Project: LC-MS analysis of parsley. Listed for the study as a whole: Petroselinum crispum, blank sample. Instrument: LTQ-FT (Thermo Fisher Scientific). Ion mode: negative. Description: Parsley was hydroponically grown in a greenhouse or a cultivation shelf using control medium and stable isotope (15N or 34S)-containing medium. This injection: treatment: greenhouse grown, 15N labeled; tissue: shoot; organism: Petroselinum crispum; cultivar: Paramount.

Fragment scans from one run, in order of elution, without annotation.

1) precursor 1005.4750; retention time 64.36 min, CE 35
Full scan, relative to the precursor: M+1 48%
m/z (Th),height
291.1415,4
308.9432,100
943.3417,3
985.9989,4
987.2568,15

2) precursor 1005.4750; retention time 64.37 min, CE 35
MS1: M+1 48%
m/z (Th),height
291.1322,7
309.0945,100
310.1123,32
944.3374,10
986.0116,6
987.3225,4
988.4250,15

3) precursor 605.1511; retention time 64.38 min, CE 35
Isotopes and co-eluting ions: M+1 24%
m/z (Th),height
269.0738,100
311.1753,6
443.2905,4
473.1324,29
545.1755,35
563.2689,71
587.1803,4

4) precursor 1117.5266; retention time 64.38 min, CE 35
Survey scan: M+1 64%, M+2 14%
m/z (Th),height
327.1552,12
415.2383,6
706.7567,4
707.4532,15
725.4445,6
733.4020,4
751.1813,10
839.2476,6
857.2716,3
985.3154,15
997.4850,5
1011.3617,67
1012.5510,3
1029.3933,93
1055.4402,12
1072.8848,7
1073.5067,23
1098.6932,7
1099.4626,100

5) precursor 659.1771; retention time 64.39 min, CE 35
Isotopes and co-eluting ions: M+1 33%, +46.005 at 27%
m/z (Th),height
391.1691,3
451.2692,100
495.1451,7
513.2352,4
615.1766,34
627.3039,4

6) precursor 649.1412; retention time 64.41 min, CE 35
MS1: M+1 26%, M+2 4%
m/z (Th),height
605.1745,100
631.1102,5

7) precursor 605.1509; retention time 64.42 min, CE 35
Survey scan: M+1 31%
m/z (Th),height
269.0969,100
311.1736,6
443.0595,6
473.1370,34
545.2629,32
563.1827,68

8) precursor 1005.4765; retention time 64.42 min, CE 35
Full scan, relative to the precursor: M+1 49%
m/z (Th),height
291.1569,7
291.8633,8
309.0466,100
310.1660,66
587.3063,6
588.0483,6
643.8929,3
761.0841,8
824.6030,5
855.8683,4
876.0752,7
918.1399,9
961.8488,5
962.4940,5
985.8525,16
988.3584,6

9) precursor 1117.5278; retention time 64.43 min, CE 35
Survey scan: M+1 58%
m/z (Th),height
327.1498,10
415.1154,4
707.3639,18
725.3434,11
733.3929,5
751.1916,7
839.2855,5
857.3663,5
967.4294,3
985.3456,11
997.5560,4
1011.3906,63
1029.3892,100
1030.3650,3
1055.4353,15
1073.2983,35
1099.3494,97

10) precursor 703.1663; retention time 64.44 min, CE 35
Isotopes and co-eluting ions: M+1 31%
m/z (Th),height
660.1198,4
661.2167,100

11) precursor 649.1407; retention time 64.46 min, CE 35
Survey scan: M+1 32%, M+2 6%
m/z (Th),height
603.3050,3
605.1891,100
616.3630,4

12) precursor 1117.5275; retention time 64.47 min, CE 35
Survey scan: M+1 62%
m/z (Th),height
327.1918,14
707.2924,14
725.2092,6
733.3066,6
751.3230,6
839.3086,9
857.3148,6
967.4569,7
985.3882,14
997.3665,4
1011.4304,87
1028.3783,6
1029.4604,100
1037.4392,4
1055.4272,16
1073.3717,31
1098.7244,14
1099.4331,90

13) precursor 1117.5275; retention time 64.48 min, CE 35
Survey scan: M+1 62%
m/z (Th),height
327.2141,6
328.2152,4
415.7825,5
707.1610,6
708.3625,10
725.2051,3
840.4545,9
956.1355,5
978.2556,3
986.5861,10
998.5977,5
1011.3719,9
1012.4731,83
1029.9795,34
1030.6093,77
1031.4368,4
1056.2224,11
1074.4305,32
1100.3939,100

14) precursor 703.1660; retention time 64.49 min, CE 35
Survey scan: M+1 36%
m/z (Th),height
661.0794,100

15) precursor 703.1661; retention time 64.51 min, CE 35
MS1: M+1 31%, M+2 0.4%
m/z (Th),height
451.1948,8
617.0803,4
659.1917,100

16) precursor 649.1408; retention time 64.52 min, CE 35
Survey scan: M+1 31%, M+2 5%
m/z (Th),height
605.1309,100

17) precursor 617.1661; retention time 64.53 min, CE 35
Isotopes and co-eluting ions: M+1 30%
m/z (Th),height
289.1115,6
409.1463,100
453.2656,18
471.1794,4
573.2299,50

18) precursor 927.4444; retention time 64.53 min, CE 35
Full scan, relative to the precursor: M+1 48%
m/z (Th),height
309.2096,12
326.1347,7
327.2652,38
353.0687,5
545.2114,23
563.1945,6
589.3182,9
651.3417,6
677.0919,8
695.2231,5
795.1479,4
795.7502,8
821.4033,48
839.5091,100
865.2973,4
883.4046,26
909.3969,84

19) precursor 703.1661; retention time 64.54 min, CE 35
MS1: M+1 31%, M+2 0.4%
m/z (Th),height
660.6006,8
661.2433,100

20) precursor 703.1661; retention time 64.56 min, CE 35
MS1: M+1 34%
m/z (Th),height
451.1972,6
659.0674,100

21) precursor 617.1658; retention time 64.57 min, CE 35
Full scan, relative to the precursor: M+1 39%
m/z (Th),height
211.1718,3
289.1070,3
409.1136,100
453.2129,14
471.1830,5
573.1821,56
599.0585,3

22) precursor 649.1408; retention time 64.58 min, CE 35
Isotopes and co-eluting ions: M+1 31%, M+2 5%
m/z (Th),height
432.2572,4
595.0197,4
599.5718,5
603.6686,4
604.2695,5
605.6256,29
606.2932,100
617.0458,7
631.3671,6
632.2814,16

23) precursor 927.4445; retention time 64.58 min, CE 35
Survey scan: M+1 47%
m/z (Th),height
291.1411,4
309.2580,12
327.2135,35
353.4090,5
545.3937,23
563.3389,12
571.2809,4
589.2836,6
677.2156,4
683.3640,3
695.2439,5
733.4783,4
765.4857,5
777.5301,4
795.3339,21
799.5106,3
807.7121,3
821.3597,63
839.3401,100
865.2964,6
883.3465,20
909.3024,65

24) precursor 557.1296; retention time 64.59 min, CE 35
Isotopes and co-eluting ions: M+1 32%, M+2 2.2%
m/z (Th),height
349.1931,3
513.0639,100

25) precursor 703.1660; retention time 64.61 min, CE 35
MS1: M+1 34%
m/z (Th),height
451.1675,8
659.0446,100

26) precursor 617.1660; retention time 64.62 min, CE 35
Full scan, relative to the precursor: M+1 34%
m/z (Th),height
211.0669,6
289.1527,4
409.2904,100
453.1578,14
471.1441,4
573.1497,51

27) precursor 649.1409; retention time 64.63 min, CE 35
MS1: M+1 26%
m/z (Th),height
310.9430,3
514.6104,6
527.6675,3
587.6087,4
604.4321,5
605.3568,22
606.3016,100
609.0881,8
618.0987,6
625.9881,4
631.3835,4
632.3818,3
636.4047,8

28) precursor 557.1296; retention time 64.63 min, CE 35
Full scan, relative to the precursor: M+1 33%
m/z (Th),height
513.1735,100

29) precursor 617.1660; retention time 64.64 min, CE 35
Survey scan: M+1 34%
m/z (Th),height
212.1951,4
289.9614,6
409.1685,37
410.1431,100
453.2017,7
454.3511,12
574.0853,80
574.7266,5
600.2791,4

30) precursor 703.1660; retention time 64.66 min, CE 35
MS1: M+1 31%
m/z (Th),height
451.4624,5
452.1342,3
618.1349,4
659.0347,17
660.0870,100

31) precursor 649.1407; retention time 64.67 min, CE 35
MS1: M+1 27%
m/z (Th),height
270.1335,3
368.3148,5
392.3893,4
469.3046,5
510.3941,7
562.4484,3
595.4902,4
604.3151,11
605.6673,17
606.3007,100
614.2049,7
618.0452,6
621.0399,4
629.3376,4
631.2861,7
632.0806,6
641.1487,12

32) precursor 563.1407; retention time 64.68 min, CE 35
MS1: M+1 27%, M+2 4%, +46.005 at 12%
m/z (Th),height
269.0928,100
431.2545,19
443.1002,4

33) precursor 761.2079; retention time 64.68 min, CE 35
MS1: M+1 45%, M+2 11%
m/z (Th),height
269.0640,3
409.2302,25
427.2662,54
451.2271,13
453.2931,14
469.1761,21
471.1017,7
473.2689,15
509.2869,11
571.1454,64
573.2823,72
615.1520,100
617.0594,40
621.4086,10
655.3380,30
659.1309,3
699.1100,6
716.4673,4
717.1403,22
737.2320,4
743.3408,12

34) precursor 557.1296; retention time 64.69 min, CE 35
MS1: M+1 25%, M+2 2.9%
m/z (Th),height
471.1547,4
513.1373,100

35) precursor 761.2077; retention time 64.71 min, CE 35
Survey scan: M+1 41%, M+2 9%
m/z (Th),height
307.1895,5
409.2189,10
427.1857,48
451.2142,6
453.1722,5
469.2330,11
471.1301,7
473.1431,11
495.3223,3
509.1566,14
571.1312,65
573.1977,63
615.1092,100
617.1394,38
621.4782,11
655.2166,31
658.9398,6
699.1216,5
715.6722,3
717.0454,29
742.6690,4
743.5108,9

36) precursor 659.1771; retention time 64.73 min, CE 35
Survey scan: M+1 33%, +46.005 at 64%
m/z (Th),height
391.1880,4
451.1448,100
495.2748,4
513.0898,6
583.1522,9
615.2366,30
627.1506,6

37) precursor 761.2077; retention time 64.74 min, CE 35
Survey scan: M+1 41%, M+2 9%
m/z (Th),height
409.1305,11
410.3208,12
427.4617,33
428.3608,29
472.6585,7
474.1140,13
509.2398,11
510.2611,9
571.1465,33
572.0778,46
573.2766,18
574.2416,88
615.1146,40
616.1392,100
617.0859,12
618.1132,40
621.4758,24
622.5381,7
656.2167,37
699.6165,7
718.1998,27
743.4731,22

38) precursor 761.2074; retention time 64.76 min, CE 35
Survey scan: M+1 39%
m/z (Th),height
307.0435,3
409.2432,14
425.1413,3
427.2242,52
451.1237,7
453.1948,8
469.3190,11
471.0012,6
473.2623,4
495.2247,4
509.3130,17
571.0863,67
573.2066,61
615.1205,100
617.2838,39
621.3722,11
655.2734,23
659.0912,7
699.2520,4
717.1125,26
743.3766,7

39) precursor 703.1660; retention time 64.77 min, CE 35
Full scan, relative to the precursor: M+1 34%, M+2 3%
m/z (Th),height
452.2050,5
618.1223,4
659.0934,9
660.1016,100

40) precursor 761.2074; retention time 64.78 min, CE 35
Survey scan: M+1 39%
m/z (Th),height
427.2553,38
428.2606,44
452.2244,15
469.1276,12
470.0314,12
471.0511,10
473.0696,14
571.2993,25
572.1595,49
573.1713,27
574.2823,76
615.1714,32
616.1688,100
617.1862,17
618.0864,31
621.4547,20
655.4597,10
656.3387,25
659.8408,29
699.9174,12
718.0516,30
744.4018,12

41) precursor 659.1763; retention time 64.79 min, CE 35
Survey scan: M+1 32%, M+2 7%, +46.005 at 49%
m/z (Th),height
391.3323,5
451.1683,100
495.0950,7
512.9272,5
583.3580,4
615.1544,27
627.1884,4
637.2125,5
641.4241,4

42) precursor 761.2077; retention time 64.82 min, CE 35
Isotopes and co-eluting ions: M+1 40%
m/z (Th),height
409.3514,11
427.2441,24
428.2657,58
452.3431,12
454.2667,14
470.2092,12
473.2180,15
510.1175,10
571.0859,39
572.1815,60
573.3524,27
574.2303,56
615.2178,43
616.2810,100
617.4023,30
618.1747,57
621.3578,14
656.1819,31
660.0988,11
717.7634,12
743.3116,11
744.2831,10

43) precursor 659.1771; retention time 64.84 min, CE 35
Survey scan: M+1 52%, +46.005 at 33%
m/z (Th),height
331.1633,5
391.1298,6
451.1378,100
495.3226,6
512.8768,7
583.3442,8
615.1655,39
615.8702,3
627.1453,15
637.1341,9
641.2668,8

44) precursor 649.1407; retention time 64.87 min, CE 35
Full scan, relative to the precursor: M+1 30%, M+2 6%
m/z (Th),height
603.9451,3
605.2868,100

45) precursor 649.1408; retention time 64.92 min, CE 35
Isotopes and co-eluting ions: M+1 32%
m/z (Th),height
605.2004,100

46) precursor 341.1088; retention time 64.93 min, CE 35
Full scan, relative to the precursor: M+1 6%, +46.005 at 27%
m/z (Th),height
100.9860,6
112.9693,31
119.0990,16
143.0400,24
149.0628,8
160.9617,19
164.1382,3
177.9478,4
179.0138,100
181.1997,3
195.1492,7
209.2050,4
221.1341,3
283.0175,18
295.2655,7
297.2375,35
323.3059,39
325.2944,11
326.0027,4

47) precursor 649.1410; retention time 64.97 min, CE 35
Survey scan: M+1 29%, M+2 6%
m/z (Th),height
605.2191,100

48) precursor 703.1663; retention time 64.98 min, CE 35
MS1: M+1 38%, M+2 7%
m/z (Th),height
451.1730,5
617.1913,4
659.0115,100

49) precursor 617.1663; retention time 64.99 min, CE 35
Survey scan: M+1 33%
m/z (Th),height
211.1479,6
289.0546,3
409.1039,100
453.2048,19
470.9637,5
573.1871,57
599.1825,7

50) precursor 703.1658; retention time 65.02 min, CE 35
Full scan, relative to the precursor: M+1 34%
m/z (Th),height
451.1599,7
617.0540,4
659.1064,100

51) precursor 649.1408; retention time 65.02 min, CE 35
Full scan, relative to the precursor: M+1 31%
m/z (Th),height
534.9347,3
604.3061,5
606.1620,100
630.9760,4

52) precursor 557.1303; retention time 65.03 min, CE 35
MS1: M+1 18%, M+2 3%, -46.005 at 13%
m/z (Th),height
513.1178,100

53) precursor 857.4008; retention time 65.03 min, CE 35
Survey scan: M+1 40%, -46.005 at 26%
m/z (Th),height
259.2902,36
269.1958,15
381.3831,16
432.2122,16
432.9598,24
556.7039,26
563.1794,16
587.0654,58
605.3691,35
663.1035,17
709.0422,36
725.2410,100
737.4479,15
765.7922,47
769.5262,53
811.2678,75
813.3442,81
820.8940,36
821.5986,20
834.8732,20
839.0324,68
839.6896,58

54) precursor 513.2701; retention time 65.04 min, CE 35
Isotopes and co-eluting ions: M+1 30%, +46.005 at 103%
m/z (Th),height
162.9927,69
186.8584,12
191.1213,25
221.1908,5
250.9785,17
291.2751,9
310.8755,5
334.8378,6
341.1753,6
347.2755,16
349.2556,100
367.0892,7
422.9653,9
424.3571,6
425.2543,13
466.8611,36
469.2386,63
477.2045,25
478.4048,5
494.7061,26
495.3538,7
496.3900,5

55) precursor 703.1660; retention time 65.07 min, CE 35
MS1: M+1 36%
m/z (Th),height
451.2177,5
617.1143,3
659.0349,100

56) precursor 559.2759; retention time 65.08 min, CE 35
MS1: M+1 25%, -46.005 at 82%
m/z (Th),height
513.2043,100
514.1494,3
515.1929,21

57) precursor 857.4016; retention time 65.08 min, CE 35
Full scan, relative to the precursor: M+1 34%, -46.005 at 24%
m/z (Th),height
385.3281,42
526.3941,19
546.6053,14
573.3004,28
587.1149,40
605.4990,11
709.8408,15
725.2574,92
738.9739,17
762.6309,14
769.4221,50
770.5895,24
796.8897,16
802.1714,68
805.3745,30
811.2802,55
812.7991,100
813.4756,88
826.4753,23
839.1214,83

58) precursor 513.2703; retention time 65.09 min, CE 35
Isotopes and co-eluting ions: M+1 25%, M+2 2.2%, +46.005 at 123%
m/z (Th),height
163.0335,25
191.0789,21
290.7316,3
325.1516,4
349.1388,100
367.1073,6
409.4069,6
425.2075,8
466.9697,6
469.1768,24
477.1450,5
493.1024,6

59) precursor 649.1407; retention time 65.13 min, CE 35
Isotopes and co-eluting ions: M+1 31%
m/z (Th),height
381.2739,3
487.1024,4
529.1303,3
560.5059,3
590.1745,6
604.5590,5
605.2852,7
606.2551,100
632.1288,10

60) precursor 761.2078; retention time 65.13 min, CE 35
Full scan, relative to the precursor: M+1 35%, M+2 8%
m/z (Th),height
409.2447,6
427.1790,44
451.0775,8
469.1990,10
471.2495,12
473.2149,13
555.2614,5
571.2375,40
573.2343,59
605.0377,16
615.1777,100
617.0364,43
621.3222,7
655.2277,23
659.2542,14
698.9434,8
714.9053,11
717.3184,28
719.2576,6
737.7080,10
743.2093,19
756.2700,5

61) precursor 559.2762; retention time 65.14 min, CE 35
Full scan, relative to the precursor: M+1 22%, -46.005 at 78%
m/z (Th),height
310.7073,5
499.1760,10
513.2982,100
515.2187,30
521.8157,5
541.4780,10

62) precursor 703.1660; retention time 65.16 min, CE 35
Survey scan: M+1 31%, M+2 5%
m/z (Th),height
452.1232,4
618.1858,3
659.0877,21
660.0898,100

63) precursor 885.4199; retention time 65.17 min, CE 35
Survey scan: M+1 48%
m/z (Th),height
267.1998,5
485.1135,3
503.3267,20
735.3750,31
753.3205,6
767.4910,9
779.2841,4
797.2387,16
823.3416,59
837.4172,9
841.3036,14
855.3929,100
867.3589,96
